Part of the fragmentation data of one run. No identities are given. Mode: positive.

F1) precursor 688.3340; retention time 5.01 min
89.0587 9
111.0461 11
155.0713 63
173.0833 37
193.0510 34
265.0710 68
281.1048 13
285.0736 10
289.1176 10
309.0966 55
310.1031 20
365.1181 15
389.1874 14
409.1464 100
410.1518 44
423.0987 13
453.1755 48
481.1707 25
525.1964 20
525.2157 13
526.1954 21
625.2468 9

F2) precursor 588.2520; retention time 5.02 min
97.1037 33
155.0756 49
186.0854 39
199.1090 50
225.1574 42
249.1875 39
265.0774 45
281.1022 44
289.1227 45
309.1504 46
354.8985 35
468.1190 35
477.1572 100
485.8444 34
496.3842 36
501.2975 68
518.9368 41
525.4127 40
529.2670 46
530.2393 54
532.0969 65
544.0275 40

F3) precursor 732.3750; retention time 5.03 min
89.0608 22
133.0875 17
155.0761 39
265.0684 46
281.0998 51
289.1250 14
309.0971 100
310.1049 15
343.1427 13
389.1768 17
409.1320 20
409.1560 23
453.1618 34
453.1861 20
468.9141 29
525.1890 40
526.1995 14
573.2098 15
581.2348 18
581.4011 23
625.2551 17
719.4371 16

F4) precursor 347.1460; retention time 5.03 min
139.1020 22
173.8683 59
174.8802 22
189.9834 50
206.9265 39
217.8542 25
219.8590 100
229.1344 57
232.9346 27
247.0302 57
258.8653 72
259.8755 26
265.0905 25
267.0533 22
267.9667 24
278.2186 49
289.0199 53
306.1222 36
309.1092 26
329.9206 51
331.2577 66
343.6530 33

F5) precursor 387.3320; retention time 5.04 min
95.0870 35
118.0870 100
122.0651 35
147.0834 68
187.9994 25
204.8674 26
242.2815 45
247.9130 28
250.9043 45
262.2562 26
283.0568 26
295.1183 25
305.9316 32
309.1555 26
326.9079 25
328.9546 28
343.2260 32
349.1109 28
349.2775 41
350.1644 47
368.2850 38
369.2987 25

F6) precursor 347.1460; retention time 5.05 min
125.0971 11
133.0934 13
147.9982 23
184.8669 13
193.8831 21
196.9552 25
217.8603 14
219.8614 100
233.8549 15
237.0629 15
264.8800 27
285.1660 13
305.2582 20
307.0813 17
307.1497 16
308.0355 13
309.0726 17
311.2477 14
318.2760 12
329.2500 44
330.2451 13
330.2961 21

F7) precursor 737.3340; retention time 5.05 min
120.0827 53
177.0955 54
334.3980 82
400.0257 68
435.2149 79
455.3663 57
464.4525 58
467.3979 58
484.1366 55
601.3929 55
613.0128 51
613.0503 76
628.5506 53
654.3698 62
655.0415 61
656.0419 66
659.0518 55
672.1967 55
697.4930 100
722.3210 49
722.4686 66
735.5958 67

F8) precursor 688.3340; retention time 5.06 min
75.0433 41
155.0659 94
173.0838 38
185.1192 45
265.0694 100
310.1016 38
348.8429 65
357.0617 59
373.0190 50
409.1522 87
457.7120 42
481.1679 67
485.5919 77
522.2699 46
525.1944 62
532.3062 73
570.6740 41
590.0487 39
609.9763 39
650.9293 50
670.9625 59
671.8486 67

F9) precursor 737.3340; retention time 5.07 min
291.1954 48
311.3046 100
379.7762 51
410.1384 38
449.1997 36
467.3461 76
467.3714 45
481.7641 45
502.6754 64
508.4133 39
538.2573 32
551.5049 51
584.0352 33
588.0060 61
594.4859 60
595.3144 41
609.3936 66
619.6335 62
622.2190 45
649.3372 38
663.3845 33
698.1471 42

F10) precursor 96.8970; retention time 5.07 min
53.9438 100
78.0653 84
80.0620 81
94.0183 71

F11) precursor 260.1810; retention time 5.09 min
107.0522 14
111.0774 22
132.9958 100
133.0083 27
133.0843 25
133.9678 15
136.8710 25
141.0123 16
160.9221 14
161.9248 20
178.9200 35
186.9100 22
193.0129 16
198.9719 22
200.9086 22
204.9516 46
213.1124 18
219.0589 84
232.9334 58
236.0773 22
244.1064 20
246.1124 20

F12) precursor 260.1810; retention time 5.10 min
130.0266 80
132.9984 99
134.0068 39
141.0059 33
160.9084 35
160.9673 42
163.0346 29
174.0346 69
180.0167 49
185.8645 54
193.0446 69
200.9103 35
202.9343 29
203.0500 36
204.9516 100
214.1366 28
219.0533 34
221.0733 27
222.0151 42
222.1513 36
222.9470 37
244.1109 30

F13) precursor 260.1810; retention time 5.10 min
67.0585 43
76.9932 45
100.0202 22
109.0669 24
133.0012 100
160.9119 30
177.9115 22
178.9686 25
179.0046 18
183.8531 21
186.8630 26
198.9669 38
202.1311 19
205.0851 18
207.0304 31
207.9599 21
217.1067 23
219.1315 35
219.9487 24
222.9634 60
231.0963 50
242.1153 19

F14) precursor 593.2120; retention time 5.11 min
57.0815 21
81.0694 23
170.9394 28
225.8026 28
289.9644 21
309.0955 41
311.1040 30
357.4190 26
377.9523 22
397.2009 32
413.7106 28
428.9927 27
444.7275 21
455.3794 31
456.6871 29
521.1594 27
525.2022 29
537.1022 24
538.2844 23
547.1621 43
547.1896 100
548.1835 42

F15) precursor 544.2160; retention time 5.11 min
73.0304 7
111.0408 3
112.0462 2
149.0283 3
155.0716 2
193.0504 15
193.0606 6
196.9838 3
245.1013 15
265.0703 100
266.0745 11
267.0707 4
309.0983 61
310.0918 20
326.1916 2
349.0705 3
370.2943 2
437.1468 4
472.8951 2
481.1652 7
511.0527 2

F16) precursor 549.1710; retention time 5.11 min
265.0656 17
305.0760 14
311.1110 21
428.1089 14
445.1073 26
459.8701 13
460.9796 13
467.3016 29
469.1123 17
469.2941 14
472.9146 14
477.1360 36
484.3156 17
487.3663 23
503.1436 100
503.1650 70
503.9116 16
504.1469 34
508.1934 12
534.3593 15
534.9656 14
534.9863 21

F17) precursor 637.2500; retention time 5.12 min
133.0856 25
173.1260 14
193.0535 20
283.1465 26
283.2617 100
286.8457 14
299.1927 17
380.9846 33
407.0145 27
445.2872 17
455.0123 22
483.8066 15
488.0834 19
518.1933 38
519.0117 15
535.3589 25
555.2986 17
556.8887 20
562.7891 39
618.3882 14
635.3903 22
635.5785 29

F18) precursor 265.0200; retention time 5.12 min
58.0656 4
116.0731 6
120.0907 5
121.0343 7
121.1025 4
123.1161 8
130.9814 11
149.0248 18
150.0263 4
165.0120 4
184.9441 10
193.0512 100
194.0560 7
194.1218 4
196.9366 4
205.9155 4
207.0193 4
224.9551 5
224.9871 4
239.2033 7
259.1584 5
263.0222 4

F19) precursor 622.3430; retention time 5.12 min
182.0509 34
219.1275 29
312.1820 44
321.0921 29
333.1630 53
393.2429 32
447.1285 31
491.1232 40
493.1332 43
512.2640 32
535.9913 31
536.9743 59
539.2630 48
539.9293 43
540.8144 44
540.9326 35
542.9207 41
558.9446 28
578.3816 30
583.0777 31
605.2816 100
612.8594 30

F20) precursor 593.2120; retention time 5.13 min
89.0629 76
102.0705 59
133.0892 44
163.0208 46
240.7965 39
310.3106 40
312.1059 35
317.1074 35
389.7082 39
393.9949 47
463.8849 47
496.0805 40
508.9818 39
512.9704 56
513.9601 34
534.9572 37
546.9360 42
552.1495 100
553.1417 87
553.3209 38
575.4741 54
578.9568 35

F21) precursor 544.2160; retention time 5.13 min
73.0263 19
160.0477 8
193.0486 14
221.0496 8
230.9806 9
245.1009 17
265.0711 77
266.0773 14
267.0759 11
309.0942 100
403.2696 11
440.2429 8
444.1914 8
458.4717 10
464.3259 13
472.9107 8
474.8942 21
488.9532 10
490.9275 15
491.9148 8
503.2690 12
506.2151 12

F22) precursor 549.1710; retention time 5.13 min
247.0340 28
259.1737 18
343.1927 17
347.9586 20
371.1551 24
374.9117 32
379.9183 23
398.9567 20
438.4830 28
458.8986 28
461.9380 28
461.9564 20
503.1543 34
503.2121 28
519.4962 37
519.9465 18
534.9501 26
534.9774 100
535.9725 33
536.9609 26
538.3683 18
549.1744 57

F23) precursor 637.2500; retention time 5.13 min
73.0300 39
230.8873 16
283.2666 100
288.1184 26
293.7849 16
310.3140 20
366.0436 26
377.1217 19
449.6696 24
475.6833 16
483.0309 22
487.9368 26
512.9545 18
533.0642 17
534.0837 18
534.9395 65
557.9614 36
565.1570 25
577.3077 16
577.7979 18
619.5462 20
635.4928 22

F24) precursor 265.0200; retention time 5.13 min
95.0840 28
109.0991 19
110.1015 19
123.9961 15
134.1320 13
148.0834 12
150.0131 63
163.9897 12
165.0115 51
168.8676 14
190.1711 13
193.0448 100
193.0564 57
194.0524 14
204.1247 15
205.0805 12
206.0354 17
224.0323 15
227.0865 14
248.1326 12
249.0768 14
249.1767 21

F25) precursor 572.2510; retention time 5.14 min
133.0850 37
247.2375 34
279.9559 27
285.0008 23
295.1078 17
317.9643 18
431.2700 26
448.0260 17
449.7405 44
451.1737 16
453.0595 18
471.5145 18
472.9125 15
489.1099 16
527.1812 14
529.3037 24
530.1578 18
536.9603 41
547.2628 100
547.7078 30
552.1610 17
556.4149 39

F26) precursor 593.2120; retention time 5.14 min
177.1660 19
191.1463 24
270.1404 22
310.3030 17
338.2779 24
346.1582 21
347.7499 36
360.7419 26
393.2138 17
394.0013 18
400.8763 26
419.9492 29
433.1917 42
448.2147 18
464.1829 25
493.1351 19
494.9894 19
502.3672 25
511.0046 19
547.1756 100
575.1135 19
575.8732 26

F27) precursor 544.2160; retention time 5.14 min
73.0262 13
245.1034 34
265.0716 100
267.2047 13
280.9253 16
309.0948 61
349.9582 42
357.9595 10
370.8579 11
371.8459 16
384.0333 28
393.7606 16
419.0940 15
419.9024 15
419.9999 11
423.8105 16
432.6597 10
437.1540 24
445.2476 14
461.9554 19
465.3465 27
528.3734 33

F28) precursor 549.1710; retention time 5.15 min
73.0254 36
95.0854 53
107.0824 40
109.0994 39
121.0666 67
259.1646 35
282.2836 64
343.1344 36
391.3435 37
426.9108 98
439.9445 40
448.0739 35
448.9152 41
461.9513 100
465.3381 71
467.2463 53
505.0001 34
509.3929 37
509.5188 36
534.9572 62
534.9779 39
535.9747 61

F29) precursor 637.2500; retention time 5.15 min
212.1384 52
225.0199 60
255.2345 89
260.1740 46
283.1801 79
283.2521 77
283.2642 92
305.1686 46
313.2498 75
368.0815 45
387.7631 50
403.1088 55
431.0531 74
474.4632 48
484.0292 96
514.0879 72
519.7802 100
574.2713 46
584.5565 49
598.4969 55
631.8482 84
637.2523 50

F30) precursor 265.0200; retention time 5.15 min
131.0832 11
133.9233 9
143.0308 20
149.0224 25
149.0302 24
160.9522 16
161.9201 9
178.9673 7
181.9733 8
193.0509 100
194.0486 8
204.9424 15
205.1387 26
205.9510 9
207.0307 8
223.0902 20
225.0976 9
226.0717 9
227.0447 13
248.1370 11
248.1645 51
249.1822 16

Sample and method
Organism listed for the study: Lecanicillium psalliotae
Mass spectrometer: Xevo TQ MS
Strain: H35
Study: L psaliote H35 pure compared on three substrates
